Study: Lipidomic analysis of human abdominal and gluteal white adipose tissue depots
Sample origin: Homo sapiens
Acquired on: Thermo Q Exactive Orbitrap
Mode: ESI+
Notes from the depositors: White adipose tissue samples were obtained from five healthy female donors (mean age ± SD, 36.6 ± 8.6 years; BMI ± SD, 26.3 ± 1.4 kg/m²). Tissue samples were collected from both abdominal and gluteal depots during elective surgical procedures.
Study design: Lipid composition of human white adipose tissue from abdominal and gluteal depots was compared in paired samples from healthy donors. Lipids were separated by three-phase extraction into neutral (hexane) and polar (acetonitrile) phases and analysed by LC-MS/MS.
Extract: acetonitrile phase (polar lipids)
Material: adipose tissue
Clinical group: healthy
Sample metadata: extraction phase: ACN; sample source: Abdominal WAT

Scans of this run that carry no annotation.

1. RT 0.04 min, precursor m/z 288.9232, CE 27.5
90.9773 (100), 220.9349 (12), 96.9652 (2)

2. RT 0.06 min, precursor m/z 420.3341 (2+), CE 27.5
135.1171 (100), 195.1231 (88), 191.1798 (39), 66.0895 (34), 294.8791 (31), 153.1277 (30), 133.0862 (28), 164.9208 (28), 89.0605 (25), 121.1016 (25), 109.1018 (24), 90.9773 (18), 96.9637 (18), 95.0861 (18)

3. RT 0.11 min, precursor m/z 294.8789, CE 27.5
164.9209 (100), 90.9774 (12), 96.9224 (11), 286.9486 (9), 244.9023 (9), 137.0601 (5), 277.2168 (5), 59.0500 (5), 226.8916 (4), 81.0706 (4), 83.0862 (4), 96.9645 (4), 57.0707 (4), 95.0861 (3)

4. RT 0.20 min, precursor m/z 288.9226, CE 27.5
90.9773 (100), 220.9348 (11)

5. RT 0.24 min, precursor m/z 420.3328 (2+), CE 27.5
135.1172 (100), 195.1232 (97), 89.0603 (35), 191.1798 (34), 66.3818 (25), 294.8796 (25), 95.0863 (24), 121.1016 (23), 164.9206 (21), 133.0862 (20), 109.1017 (19), 153.1277 (18), 151.0966 (17), 107.0862 (16)

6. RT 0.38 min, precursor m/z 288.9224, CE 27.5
90.9773 (100), 220.9349 (10)

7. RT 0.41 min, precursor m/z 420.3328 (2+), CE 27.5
135.1172 (100), 195.1232 (81), 191.1800 (42), 294.8793 (39), 89.0604 (29), 133.0864 (29), 66.3843 (28), 95.0861 (26), 153.1278 (24), 151.0969 (21), 164.9210 (21), 121.1016 (19), 284.8507 (16), 318.8466 (16)

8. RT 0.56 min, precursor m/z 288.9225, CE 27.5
90.9773 (100), 220.9349 (13)

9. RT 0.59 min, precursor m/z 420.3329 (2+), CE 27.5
195.1231 (100), 135.1172 (87), 191.1797 (47), 294.8792 (35), 133.0863 (31), 66.3655 (29), 164.9208 (28), 89.0604 (25), 95.0861 (24), 153.1277 (24), 121.1016 (19), 151.0969 (18), 109.1017 (16), 149.1328 (15)

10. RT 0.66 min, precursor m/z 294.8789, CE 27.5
164.9209 (100), 90.9773 (12), 286.9489 (9), 244.9023 (8), 96.9223 (7), 158.9644 (6), 226.8914 (5), 277.2171 (5), 137.0600 (5), 109.0653 (4), 81.0706 (4), 67.0550 (4), 59.0501 (3), 96.9655 (3)

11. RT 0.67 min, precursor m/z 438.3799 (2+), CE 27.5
133.0863 (100), 89.0604 (72), 239.1491 (58), 66.1509 (33), 164.9207 (18), 96.9647 (17), 177.1129 (16), 80.9486 (16), 149.1175 (14), 90.9773 (11), 66.1529 (11), 85.1017 (7), 216.9230 (7), 812.3811 (7)

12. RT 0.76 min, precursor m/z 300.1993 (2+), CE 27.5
193.1389 (100), 102.0919 (70), 216.1234 (63), 123.1172 (54), 202.1077 (31), 302.1967 (29), 218.1754 (25), 300.1990 (23), 250.1547 (22), 143.0944 (22), 159.0654 (18), 416.2285 (14), 81.0706 (12), 193.6406 (11)

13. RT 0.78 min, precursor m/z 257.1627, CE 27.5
257.1629 (100), 96.9642 (2)

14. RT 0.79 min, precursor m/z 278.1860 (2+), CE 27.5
171.1257 (100), 58.0660 (57), 123.1172 (49), 258.1704 (47), 216.1235 (43), 202.1078 (27), 140.1436 (20), 159.0655 (18), 278.1860 (14), 81.0706 (10), 84.0815 (8), 171.6274 (7), 99.0446 (7), 380.2802 (6)

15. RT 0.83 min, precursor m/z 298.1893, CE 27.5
257.1629 (100), 216.1234 (8)

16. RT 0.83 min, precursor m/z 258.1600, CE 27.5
58.0660 (100), 96.9652 (61), 104.1076 (47), 158.1176 (42)

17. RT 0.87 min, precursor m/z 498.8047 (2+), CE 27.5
216.1235 (100), 123.1173 (41), 219.1748 (37), 391.7442 (37), 226.9520 (32), 284.6838 (28), 158.9644 (25), 202.1078 (25), 485.2869 (19), 699.4080 (17), 90.9773 (16), 291.1940 (14), 284.1862 (13), 184.1338 (11)

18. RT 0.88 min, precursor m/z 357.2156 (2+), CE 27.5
216.1235 (100), 250.1548 (73), 143.0944 (52), 123.1173 (46), 202.1078 (36), 159.0656 (29), 416.2290 (19), 220.9350 (18), 90.9773 (16), 184.1336 (14), 65.5330 (14), 250.6564 (13), 81.0706 (12), 176.0923 (9)

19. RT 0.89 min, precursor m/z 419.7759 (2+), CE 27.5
312.7150 (100), 216.1235 (81), 123.1173 (67), 202.1079 (55), 419.7756 (33), 541.3490 (27), 212.1648 (25), 140.1437 (23), 341.2441 (22), 84.0815 (22), 313.2167 (21), 171.1257 (18), 81.0707 (15), 258.1705 (13)

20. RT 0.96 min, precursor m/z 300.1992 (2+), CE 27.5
193.1390 (100), 102.0919 (71), 123.1172 (63), 216.1234 (62), 202.1078 (36), 143.0944 (33), 302.1967 (30), 250.1548 (26), 159.0656 (20), 300.1992 (19), 91.0549 (16), 218.1754 (15), 62.0609 (14), 416.2288 (13)

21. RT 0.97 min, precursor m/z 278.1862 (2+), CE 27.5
171.1257 (100), 123.1173 (47), 258.1705 (45), 216.1234 (40), 58.0658 (36), 202.1077 (23), 278.1865 (18), 159.0655 (18), 140.1437 (17), 156.1385 (12), 81.0706 (11), 171.6275 (11), 380.2800 (8), 212.1651 (7)

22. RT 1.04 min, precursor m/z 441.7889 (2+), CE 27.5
102.0919 (100), 216.1234 (97), 334.7281 (84), 123.1172 (69), 441.7887 (44), 284.6837 (39), 202.1078 (34), 585.3759 (26), 335.2296 (25), 234.1779 (24), 284.1861 (22), 485.2869 (19), 391.7440 (18), 81.0706 (17)

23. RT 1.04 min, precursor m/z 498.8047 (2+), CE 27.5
216.1235 (100), 123.1173 (42), 391.7442 (37), 284.6838 (36), 202.1078 (30), 699.4075 (16), 291.1939 (15), 485.2868 (15), 284.1862 (13), 159.0655 (11), 498.8047 (10), 81.0706 (10), 184.1336 (10), 285.1828 (9)

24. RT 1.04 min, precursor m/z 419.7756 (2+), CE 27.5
312.7150 (100), 216.1235 (77), 123.1173 (70), 202.1078 (53), 419.7757 (33), 140.1437 (32), 313.2168 (29), 541.3497 (27), 212.1650 (25), 171.1258 (22), 84.0815 (21), 341.2440 (17), 258.1705 (15), 81.0706 (15)

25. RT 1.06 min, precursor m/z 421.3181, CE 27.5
376.2603 (100), 394.2707 (4)

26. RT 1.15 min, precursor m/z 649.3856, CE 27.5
235.1809 (100), 86.0971 (68)

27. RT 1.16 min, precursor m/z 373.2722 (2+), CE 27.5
102.0919 (100), 373.2723 (71), 362.2695 (54), 219.1747 (43), 123.1172 (42), 302.1967 (39), 562.3750 (27), 234.1779 (20), 62.0609 (16), 441.3334 (14), 323.2273 (8), 81.0706 (8), 363.2731 (7), 266.1753 (7)

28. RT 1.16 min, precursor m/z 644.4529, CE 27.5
230.2483 (100)

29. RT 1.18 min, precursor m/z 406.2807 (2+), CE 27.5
185.0812 (100), 102.0919 (54), 129.0186 (33), 306.2063 (20), 123.1172 (19), 144.1022 (19), 245.1390 (18), 259.1543 (16), 66.3375 (15), 202.1077 (11), 266.1756 (10), 81.0706 (9), 184.1700 (9), 212.1187 (9)

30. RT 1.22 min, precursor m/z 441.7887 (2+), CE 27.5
102.0919 (100), 216.1234 (98), 334.7280 (87), 123.1172 (70), 284.6837 (49), 202.1077 (43), 119.0859 (42), 441.7887 (40), 335.2297 (27), 585.3755 (26), 234.1779 (22), 485.2866 (21), 284.1861 (19), 184.1336 (19)

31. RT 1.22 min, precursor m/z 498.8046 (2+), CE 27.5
216.1234 (100), 123.1173 (41), 284.6837 (38), 391.7440 (38), 202.1078 (29), 291.1938 (15), 485.2870 (15), 699.4075 (13), 159.0655 (13), 184.1336 (12), 284.1862 (11), 498.8042 (11), 81.0705 (10), 164.9208 (10)

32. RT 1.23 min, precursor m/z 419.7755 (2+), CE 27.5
312.7150 (100), 216.1234 (78), 123.1173 (62), 202.1078 (60), 313.2165 (30), 419.7754 (30), 140.1437 (28), 541.3495 (26), 171.1257 (22), 341.2437 (19), 212.1649 (19), 195.1231 (16), 81.0706 (15), 258.1704 (15)

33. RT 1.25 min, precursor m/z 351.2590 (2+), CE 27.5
351.2589 (100), 219.1747 (90), 258.1705 (83), 362.2695 (70), 72.0452 (67), 58.0660 (54), 123.1173 (52), 212.1649 (45), 397.3069 (40), 90.9773 (32), 66.1427 (25), 140.1438 (24), 562.3752 (15), 84.0814 (14)

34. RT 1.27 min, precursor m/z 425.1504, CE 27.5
219.1748 (100), 207.1497 (76), 58.0660 (33)

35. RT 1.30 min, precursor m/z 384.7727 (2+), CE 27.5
102.0919 (100), 384.7728 (39), 334.7282 (27), 585.3757 (24), 123.1173 (23), 234.1780 (15), 202.1078 (13), 284.1860 (11), 184.1700 (10), 62.0609 (10), 193.1390 (9), 284.6837 (9), 335.2297 (8), 81.0706 (8)

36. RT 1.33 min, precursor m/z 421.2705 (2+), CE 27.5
126.0554 (100), 292.1185 (23), 219.1747 (11), 149.0600 (5), 107.0496 (4), 144.0658 (3)

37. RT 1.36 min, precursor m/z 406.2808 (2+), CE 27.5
185.0813 (100), 102.0919 (50), 129.0187 (34), 66.3383 (24), 259.1543 (17), 306.2066 (15), 245.1389 (15), 144.1021 (15), 123.1174 (13), 356.7414 (12), 212.1190 (11), 96.9631 (11), 146.1178 (10), 629.4026 (9)

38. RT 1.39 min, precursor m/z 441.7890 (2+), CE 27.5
216.1235 (100), 102.0919 (93), 334.7281 (84), 123.1173 (74), 284.6837 (47), 441.7887 (43), 202.1078 (43), 585.3760 (28), 335.2297 (28), 234.1781 (27), 184.1336 (22), 284.1861 (22), 485.2871 (22), 184.1700 (16)

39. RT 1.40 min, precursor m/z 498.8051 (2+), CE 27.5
216.1234 (100), 219.1747 (52), 391.7441 (42), 123.1172 (38), 284.6837 (29), 202.1079 (28), 485.2868 (15), 699.4077 (14), 184.1336 (13), 159.0656 (12), 498.8050 (12), 284.1860 (11), 164.9208 (11), 291.1939 (10)

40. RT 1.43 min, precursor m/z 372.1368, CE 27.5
96.9637 (100), 327.0786 (50), 269.2675 (49), 123.1172 (44), 83.0864 (34), 97.1019 (34), 233.1543 (33), 257.7223 (32), 275.2251 (31), 275.2415 (30), 228.7636 (29), 91.1188 (29), 164.9206 (29), 112.9300 (28)

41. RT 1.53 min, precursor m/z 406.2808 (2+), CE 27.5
185.0814 (100), 129.0187 (41), 102.0920 (37), 65.9533 (28), 245.1394 (19), 259.1541 (18), 123.1173 (13), 212.1188 (13), 306.2066 (11), 219.1747 (9), 144.1022 (8), 96.9627 (7), 146.1179 (7), 629.4026 (7)

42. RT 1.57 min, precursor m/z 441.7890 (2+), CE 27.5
216.1234 (100), 102.0919 (92), 334.7280 (86), 123.1172 (69), 441.7889 (50), 284.6837 (50), 202.1077 (40), 335.2298 (31), 234.1779 (27), 585.3755 (26), 391.7441 (23), 184.1337 (21), 485.2868 (20), 284.1860 (20)

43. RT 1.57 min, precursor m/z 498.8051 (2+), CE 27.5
216.1235 (100), 123.1172 (39), 391.7442 (39), 284.6837 (34), 164.9209 (32), 265.1228 (28), 202.1078 (27), 485.2868 (18), 699.4068 (15), 291.1939 (13), 184.1336 (11), 159.0656 (11), 294.8792 (11), 219.1749 (11)

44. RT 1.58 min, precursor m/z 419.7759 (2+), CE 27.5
216.1235 (100), 312.7150 (95), 123.1172 (82), 202.1077 (72), 419.7757 (53), 195.1232 (33), 212.1649 (32), 140.1437 (32), 541.3500 (29), 135.1171 (27), 341.2439 (24), 81.0706 (22), 171.1258 (21), 84.0815 (19)

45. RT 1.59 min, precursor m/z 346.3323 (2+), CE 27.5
346.3321 (100), 146.1178 (8), 66.0320 (5), 80.9485 (4), 284.2949 (4), 118.0868 (4), 164.1286 (2), 164.9208 (2), 102.0918 (2), 57.0707 (1), 96.9653 (1), 220.9352 (1), 244.0458 (1), 328.3227 (1)

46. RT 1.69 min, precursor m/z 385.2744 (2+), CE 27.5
102.0919 (100), 385.2741 (35), 123.1173 (22), 334.7280 (19), 585.3758 (18), 335.2298 (17), 202.1079 (15), 234.1781 (13), 586.3806 (11), 184.1701 (9), 193.1391 (9), 284.1863 (8), 62.0609 (8), 81.0706 (8)

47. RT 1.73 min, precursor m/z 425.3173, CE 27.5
219.1747 (100), 207.1497 (82), 357.1475 (61), 58.0660 (39), 90.9773 (30), 220.9349 (29), 284.6844 (14), 123.1171 (10), 202.1078 (9), 384.7355 (9), 184.1336 (7), 365.1941 (5), 288.9226 (5), 80.9485 (4)

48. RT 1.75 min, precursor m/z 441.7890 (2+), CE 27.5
102.0919 (100), 216.1235 (94), 334.7281 (92), 123.1173 (71), 284.6837 (44), 441.7888 (44), 202.1079 (41), 357.1478 (31), 585.3759 (26), 284.1859 (24), 485.2870 (24), 335.2296 (22), 234.1779 (22), 184.1701 (19)

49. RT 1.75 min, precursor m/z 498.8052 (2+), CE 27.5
216.1235 (100), 164.9208 (61), 123.1173 (44), 391.7442 (41), 284.6838 (35), 202.1078 (30), 699.4076 (16), 485.2868 (14), 291.1940 (13), 284.1862 (13), 159.0654 (12), 184.1337 (11), 84.0814 (10), 81.0706 (10)

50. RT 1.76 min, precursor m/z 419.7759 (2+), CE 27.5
312.7150 (100), 216.1235 (82), 123.1172 (66), 202.1078 (61), 419.7755 (34), 541.3494 (33), 135.1171 (27), 140.1437 (25), 341.2443 (23), 84.0815 (23), 195.1233 (23), 212.1649 (21), 313.2171 (21), 171.1257 (20)

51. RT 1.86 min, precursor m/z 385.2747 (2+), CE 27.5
102.0920 (100), 385.2733 (28), 123.1173 (24), 585.3762 (19), 334.7281 (18), 335.2297 (17), 234.1779 (16), 202.1079 (15), 586.3807 (10), 81.0706 (10), 284.1861 (10), 184.1700 (10), 164.9207 (9), 62.0610 (8)

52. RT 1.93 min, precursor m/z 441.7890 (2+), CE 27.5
216.1235 (100), 334.7281 (91), 102.0919 (88), 123.1173 (65), 284.6837 (52), 202.1078 (46), 441.7887 (42), 585.3758 (32), 335.2296 (26), 391.7440 (23), 485.2870 (23), 234.1779 (23), 284.1866 (23), 81.0706 (21)

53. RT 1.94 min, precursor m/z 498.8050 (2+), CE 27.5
216.1234 (100), 391.7440 (46), 284.6836 (40), 123.1173 (38), 164.9208 (30), 202.1078 (24), 699.4079 (17), 485.2874 (17), 294.8789 (16), 291.1938 (15), 392.2459 (12), 284.1863 (12), 498.8049 (11), 159.0654 (11)

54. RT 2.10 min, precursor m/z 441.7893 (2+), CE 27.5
216.1235 (100), 334.7282 (90), 102.0919 (84), 123.1173 (74), 284.6839 (50), 441.7889 (43), 202.1078 (40), 585.3755 (32), 335.2300 (25), 234.1782 (24), 284.1863 (22), 81.0707 (19), 357.1476 (18), 184.1336 (18)

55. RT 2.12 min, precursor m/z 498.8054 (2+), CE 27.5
216.1235 (100), 164.9209 (51), 391.7443 (45), 123.1172 (43), 284.6838 (34), 202.1078 (25), 699.4072 (21), 485.2868 (18), 291.1939 (18), 294.8792 (17), 228.2327 (16), 159.0656 (15), 498.8058 (14), 184.1336 (13)

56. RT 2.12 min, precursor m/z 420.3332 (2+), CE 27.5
219.1748 (100), 195.1232 (86), 135.1172 (83), 216.1234 (52), 202.1078 (49), 312.7150 (47), 202.2172 (42), 123.1173 (41), 191.1799 (38), 313.2164 (34), 96.9642 (33), 89.0604 (28), 95.0861 (21), 83.0863 (20)

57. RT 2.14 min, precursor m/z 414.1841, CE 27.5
327.0787 (100), 219.1744 (81), 96.9653 (74), 90.9772 (60), 80.9485 (56), 164.9213 (47), 97.1018 (44), 107.9672 (41), 85.1019 (41), 121.0653 (38), 133.0862 (35), 90.0645 (35), 266.0104 (34), 96.9626 (34)

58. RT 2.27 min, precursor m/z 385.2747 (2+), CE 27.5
102.0919 (100), 385.2743 (32), 123.1172 (22), 202.1079 (17), 585.3756 (14), 334.7281 (13), 66.1541 (12), 234.1782 (12), 335.2296 (11), 324.3268 (10), 62.0610 (10), 184.1699 (9), 164.9210 (9), 284.1858 (9)

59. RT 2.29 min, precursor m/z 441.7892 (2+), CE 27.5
216.1235 (100), 102.0919 (86), 334.7281 (72), 123.1173 (66), 284.6839 (43), 441.7885 (37), 202.1078 (35), 89.0604 (31), 335.2299 (30), 585.3745 (29), 133.0863 (27), 284.1861 (24), 81.0705 (23), 357.1481 (22)

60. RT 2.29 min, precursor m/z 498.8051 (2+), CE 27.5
216.1234 (100), 164.9209 (50), 265.1228 (38), 391.7440 (36), 123.1172 (35), 284.6838 (34), 202.1078 (23), 294.8789 (23), 133.0863 (22), 89.0604 (20), 699.4077 (13), 291.1939 (13), 284.1862 (12), 171.0807 (12)

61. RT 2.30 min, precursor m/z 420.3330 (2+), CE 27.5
135.1172 (100), 195.1231 (97), 216.1233 (54), 191.1798 (48), 89.0603 (44), 123.1173 (42), 133.0863 (37), 313.2169 (36), 312.7152 (33), 202.1078 (32), 294.8791 (31), 95.0862 (29), 66.3408 (25), 109.1017 (25)

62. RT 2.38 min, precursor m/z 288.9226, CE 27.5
90.9773 (100), 220.9351 (12)

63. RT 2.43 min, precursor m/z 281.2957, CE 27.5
281.2957 (100), 82.9456 (2), 95.0862 (1), 164.9208 (1), 81.0706 (1), 83.0863 (1), 69.0708 (1)

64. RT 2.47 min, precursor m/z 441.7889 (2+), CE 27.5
216.1235 (100), 334.7282 (91), 102.0919 (85), 123.1173 (67), 441.7887 (52), 284.6837 (48), 89.0604 (39), 202.1078 (33), 133.0863 (31), 585.3753 (27), 335.2298 (26), 284.1860 (23), 357.1476 (23), 234.1783 (21)

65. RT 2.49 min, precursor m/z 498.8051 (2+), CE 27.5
216.1235 (100), 164.9209 (72), 123.1173 (45), 391.7443 (36), 284.6837 (35), 202.1077 (33), 294.8792 (30), 485.2874 (19), 291.1938 (16), 699.4075 (16), 362.8661 (14), 133.0863 (14), 171.0809 (13), 89.0605 (12)

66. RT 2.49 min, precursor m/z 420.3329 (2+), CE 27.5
195.1232 (100), 135.1172 (91), 216.1236 (42), 191.1801 (40), 123.1173 (36), 202.1077 (35), 133.0862 (33), 65.6250 (30), 89.0604 (29), 312.7153 (28), 95.0862 (27), 313.2168 (26), 65.6269 (22), 121.1016 (22)

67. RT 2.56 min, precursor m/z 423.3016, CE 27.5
338.2485 (100), 423.3016 (28), 58.0660 (4)

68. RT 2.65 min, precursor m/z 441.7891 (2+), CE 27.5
216.1235 (100), 102.0920 (93), 334.7281 (87), 123.1173 (81), 202.1078 (49), 284.6837 (45), 441.7893 (40), 357.1480 (31), 585.3759 (29), 485.2874 (29), 234.1779 (27), 284.1862 (26), 335.2297 (23), 220.9352 (21)

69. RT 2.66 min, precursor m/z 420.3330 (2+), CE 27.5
135.1172 (100), 195.1232 (94), 123.1172 (40), 191.1798 (38), 202.1077 (34), 96.9644 (33), 216.1235 (32), 89.0605 (29), 95.0861 (29), 133.0863 (29), 121.1017 (26), 312.7149 (24), 151.0969 (22), 294.8790 (21)

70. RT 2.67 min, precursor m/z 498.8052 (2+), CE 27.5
216.1235 (100), 164.9208 (78), 123.1173 (37), 391.7443 (36), 284.6837 (34), 202.1078 (28), 294.8790 (25), 226.9519 (18), 485.2862 (17), 291.1941 (15), 699.4064 (14), 285.1835 (13), 284.1857 (13), 392.2464 (12)

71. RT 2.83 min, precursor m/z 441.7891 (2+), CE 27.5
102.0919 (100), 216.1235 (95), 334.7282 (92), 123.1173 (62), 284.6836 (44), 441.7888 (41), 357.1479 (37), 202.1080 (32), 335.2298 (28), 65.7856 (27), 284.1859 (27), 585.3762 (25), 485.2859 (24), 220.9346 (23)

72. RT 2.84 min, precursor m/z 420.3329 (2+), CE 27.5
135.1172 (100), 195.1232 (91), 191.1799 (40), 216.1234 (36), 89.0604 (32), 313.2169 (28), 96.9652 (27), 95.0861 (27), 123.1173 (27), 312.7148 (27), 202.1079 (25), 151.0967 (22), 133.0864 (22), 164.9210 (19)

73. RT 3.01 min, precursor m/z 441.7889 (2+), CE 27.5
216.1236 (100), 102.0919 (94), 334.7281 (90), 123.1173 (78), 441.7888 (62), 284.6836 (48), 357.1476 (47), 202.1078 (47), 220.9350 (30), 585.3748 (29), 90.9773 (29), 81.0707 (25), 234.1781 (24), 335.2294 (24)

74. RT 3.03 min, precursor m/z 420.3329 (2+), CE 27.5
135.1172 (100), 195.1232 (98), 191.1799 (49), 89.0604 (42), 216.1237 (37), 123.1172 (32), 66.0109 (32), 202.1079 (31), 95.0862 (29), 312.7148 (27), 121.1016 (26), 133.0863 (25), 151.0968 (22), 171.1381 (21)

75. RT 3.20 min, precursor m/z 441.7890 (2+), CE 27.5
216.1235 (100), 102.0919 (84), 334.7283 (78), 123.1172 (61), 357.1476 (42), 284.6837 (39), 202.1078 (34), 335.2301 (31), 441.7884 (29), 220.9351 (28), 585.3745 (26), 485.2863 (23), 81.0706 (22), 90.9773 (20)

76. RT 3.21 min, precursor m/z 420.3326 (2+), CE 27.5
135.1171 (100), 195.1232 (76), 191.1798 (35), 123.1172 (35), 95.0862 (30), 294.8789 (25), 312.7152 (22), 171.1382 (21), 202.1078 (20), 89.0604 (19), 216.1235 (18), 153.1278 (18), 121.1015 (18), 133.0864 (17)

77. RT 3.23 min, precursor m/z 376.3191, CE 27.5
376.3195 (100), 96.9639 (2), 135.1171 (2), 164.9210 (2), 95.0861 (1), 222.8796 (1), 109.1018 (1), 153.1278 (1), 151.0970 (1), 121.1017 (1), 89.0604 (1), 107.0862 (1), 83.0863 (1)

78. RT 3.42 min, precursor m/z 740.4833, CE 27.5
259.1698 (100), 203.1070 (2)

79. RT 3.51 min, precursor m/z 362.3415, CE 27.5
362.3423 (100), 129.0186 (48), 130.0220 (19), 185.0812 (15), 186.0846 (15), 164.9207 (5), 157.0135 (3), 90.9773 (3), 245.1389 (3), 246.1423 (2), 158.0170 (2), 96.9628 (2), 294.8793 (1), 189.0762 (1)

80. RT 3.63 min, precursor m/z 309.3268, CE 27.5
309.3270 (100), 59.0500 (1), 65.8981 (1), 164.9208 (1)

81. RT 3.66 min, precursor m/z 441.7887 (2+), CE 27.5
216.1234 (100), 102.0919 (94), 334.7279 (91), 123.1172 (86), 357.1477 (62), 65.7970 (48), 220.9350 (45), 202.1077 (42), 284.6838 (41), 441.7887 (41), 90.9773 (30), 335.2302 (28), 234.1779 (28), 585.3759 (25)

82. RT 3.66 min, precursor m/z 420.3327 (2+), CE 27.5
195.1231 (100), 135.1172 (94), 171.1381 (37), 66.3452 (32), 89.0603 (31), 95.0862 (31), 133.0862 (30), 191.1799 (29), 90.9773 (27), 216.1232 (26), 80.9486 (25), 153.1276 (25), 202.1077 (25), 164.9210 (25)

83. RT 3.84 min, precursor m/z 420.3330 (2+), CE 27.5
195.1232 (100), 135.1172 (98), 171.1383 (42), 191.1798 (40), 89.0604 (35), 123.1173 (30), 216.1234 (28), 133.0862 (25), 202.1077 (22), 80.9486 (21), 109.1018 (21), 121.1018 (20), 90.9773 (19), 95.0861 (19)

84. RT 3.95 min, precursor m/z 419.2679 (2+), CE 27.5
65.7852 (100), 419.2675 (99), 312.7151 (59), 202.1161 (53), 90.9773 (52), 96.9642 (47), 201.1126 (40), 164.9210 (39), 123.1171 (27), 216.1235 (26), 71.0864 (23), 80.9486 (21), 220.9349 (20), 202.1077 (19)

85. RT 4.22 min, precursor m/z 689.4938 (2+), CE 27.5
133.0863 (100), 237.1125 (65), 177.1126 (31), 159.0768 (17), 117.0915 (17), 293.1758 (17), 209.1178 (15), 149.1174 (13), 260.1732 (12), 259.1699 (12), 102.0680 (9), 124.0810 (9), 184.0736 (9), 131.0705 (8)

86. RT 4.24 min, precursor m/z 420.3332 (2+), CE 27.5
195.1232 (100), 135.1172 (87), 191.1800 (41), 171.1386 (36), 65.8788 (35), 133.0863 (33), 89.0604 (32), 60.0817 (29), 90.9774 (27), 80.9486 (27), 95.0862 (25), 153.1278 (25), 158.9647 (24), 294.8795 (24)

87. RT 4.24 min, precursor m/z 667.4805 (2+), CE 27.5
133.0863 (100), 177.1126 (36), 117.0913 (15), 149.1177 (14), 184.0739 (11), 131.0708 (10), 221.1387 (10), 283.1762 (6), 102.0681 (6), 175.0972 (5), 96.9658 (5), 111.1176 (5), 96.9627 (5), 155.0995 (4)

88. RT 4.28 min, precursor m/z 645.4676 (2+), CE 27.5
133.0863 (100), 89.0604 (84), 177.1127 (37), 149.1176 (17), 96.9648 (17), 117.0916 (15), 288.9222 (14), 221.1389 (9), 131.0708 (9), 102.0681 (8), 97.1018 (7), 155.0994 (7), 124.0812 (6), 175.0968 (5)

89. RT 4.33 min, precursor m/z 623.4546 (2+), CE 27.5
133.0863 (100), 89.0604 (94), 177.1125 (38), 87.0447 (23), 149.1176 (19), 117.0916 (16), 131.0707 (12), 221.1392 (10), 96.9642 (8), 199.1259 (7), 97.1018 (7), 124.0811 (7), 121.1227 (7), 102.0681 (6)

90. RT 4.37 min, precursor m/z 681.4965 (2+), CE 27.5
133.0863 (100), 177.1126 (43), 117.0916 (13), 221.1388 (12), 149.1177 (12), 131.0707 (12), 96.9645 (10), 184.0739 (8), 97.1018 (7), 552.3323 (6), 155.0991 (6), 185.0769 (6), 111.1175 (5), 283.1761 (5)

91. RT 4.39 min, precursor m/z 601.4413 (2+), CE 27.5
89.0604 (100), 133.0863 (97), 177.1125 (34), 87.0448 (20), 149.1175 (16), 96.9644 (13), 85.1018 (12), 117.0915 (12), 221.1386 (9), 102.0681 (8), 131.0707 (7), 566.4854 (6), 314.2781 (6), 97.1018 (6)
